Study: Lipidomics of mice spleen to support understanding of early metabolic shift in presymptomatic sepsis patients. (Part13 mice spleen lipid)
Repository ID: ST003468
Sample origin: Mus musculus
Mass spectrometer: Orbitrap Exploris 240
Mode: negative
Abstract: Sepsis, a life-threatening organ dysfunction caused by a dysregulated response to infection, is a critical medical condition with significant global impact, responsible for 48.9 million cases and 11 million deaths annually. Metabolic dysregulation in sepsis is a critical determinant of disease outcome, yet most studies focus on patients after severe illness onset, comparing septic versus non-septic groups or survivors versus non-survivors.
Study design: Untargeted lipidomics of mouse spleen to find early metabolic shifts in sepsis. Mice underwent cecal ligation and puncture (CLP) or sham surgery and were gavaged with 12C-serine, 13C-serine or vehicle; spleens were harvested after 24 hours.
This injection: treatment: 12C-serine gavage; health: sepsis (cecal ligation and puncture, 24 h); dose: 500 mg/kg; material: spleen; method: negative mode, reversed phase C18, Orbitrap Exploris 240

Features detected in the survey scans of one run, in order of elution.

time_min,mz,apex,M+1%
13.30,215.868,1.5e5,-
13.30,308.908,1.0e5,-
13.30,252.997,9.6e4,-
13.30,626.252,9.4e4,-
13.31,857.674,5.3e5,54
13.31,770.570,4.6e5,53
13.31,1024.178,2.3e5,-
13.31,492.109,1.9e5,33
13.31,504.135,1.6e5,-
13.31,703.450,1.4e5,-
13.31,346.018,1.3e5,-
13.31,875.685,1.3e5,-
13.31,232.915,1.1e5,-
13.31,925.662,9.3e4,-
13.32,920.643,4.9e5,60
13.32,869.647,4.7e5,48
13.32,1292.168,3.2e5,-
13.32,607.328,2.0e5,-
13.32,868.643,1.4e5,-
13.32,1041.201,1.2e5,56
13.32,988.630,1.1e5,-
13.32,231.917,9.9e4,-
13.33,299.002,2.3e5,-
13.33,826.641,1.0e5,-
13.33,229.874,9.7e4,-
13.34,219.845,3.3e5,-
13.34,678.559,2.6e5,-
13.34,705.578,1.7e5,-
13.34,616.224,1.5e5,-
13.34,263.889,1.4e5,-
13.34,217.865,1.2e5,-
13.35,688.588,4.8e5,51
13.35,221.842,2.9e5,-
13.35,749.382,1.7e5,-
13.35,747.384,1.3e5,-
13.36,494.106,1.7e5,-
13.36,677.545,1.2e5,-
13.38,609.557,3.8e5,37
13.38,207.837,1.9e5,-
13.38,446.905,1.6e5,-
13.38,1237.146,1.4e5,-
13.38,239.949,1.2e5,-
13.38,225.897,1.0e5,-
13.39,1291.169,4.3e5,-
13.39,1161.218,3.1e5,-
13.39,341.049,1.9e5,-
13.39,508.876,1.9e5,-
13.39,1238.166,1.9e5,-
13.39,1212.157,1.7e5,-
13.39,846.609,1.5e5,-
13.39,626.548,1.5e5,-
13.39,766.575,1.4e5,-
13.39,618.221,1.2e5,-
13.39,1159.168,1.0e5,-
13.39,1101.162,9.9e4,-
13.40,935.112,7.4e5,67
13.40,1154.188,5.6e5,-
13.40,1120.207,5.1e5,43
13.40,1180.203,4.8e5,55
13.40,1162.218,3.9e5,87
13.40,1160.054,3.5e5,101
13.40,1293.166,2.7e5,-
13.40,971.191,2.6e5,-
13.40,1234.193,2.6e5,-
13.40,909.535,1.9e5,-
13.40,796.585,1.7e5,-
13.40,1152.022,1.7e5,110
13.40,1251.105,1.7e5,100
13.40,1117.055,1.5e5,-
13.40,1240.167,1.5e5,79
13.40,377.272,1.5e5,-
13.40,1174.194,1.5e5,-
13.40,599.528,1.4e5,-
13.40,860.599,1.3e5,-
13.41,1086.130,6.3e5,-
13.41,1162.053,4.5e5,89
13.41,843.659,3.8e5,59
13.41,1084.152,3.6e5,-
13.41,221.025,3.1e5,-
13.41,976.520,2.8e5,-
13.41,953.124,2.7e5,86
13.41,1170.082,2.7e5,110
13.41,1213.156,2.3e5,-
13.41,908.533,1.9e5,-
13.41,343.994,1.9e5,-
13.41,229.920,1.7e5,-
13.41,227.494,1.6e5,-
13.41,863.548,1.4e5,-
13.41,1150.026,1.2e5,-
13.42,914.550,3.1e5,50
13.42,828.591,2.6e5,-
13.42,836.533,2.3e5,57
13.42,219.892,1.0e5,-
13.43,1290.171,3.2e5,-
13.43,956.231,3.1e5,-
13.43,818.627,2.5e5,59
13.43,744.140,1.5e5,62
13.43,421.226,1.3e5,-
13.43,1236.153,1.1e5,-
13.44,1019.221,7.0e5,-
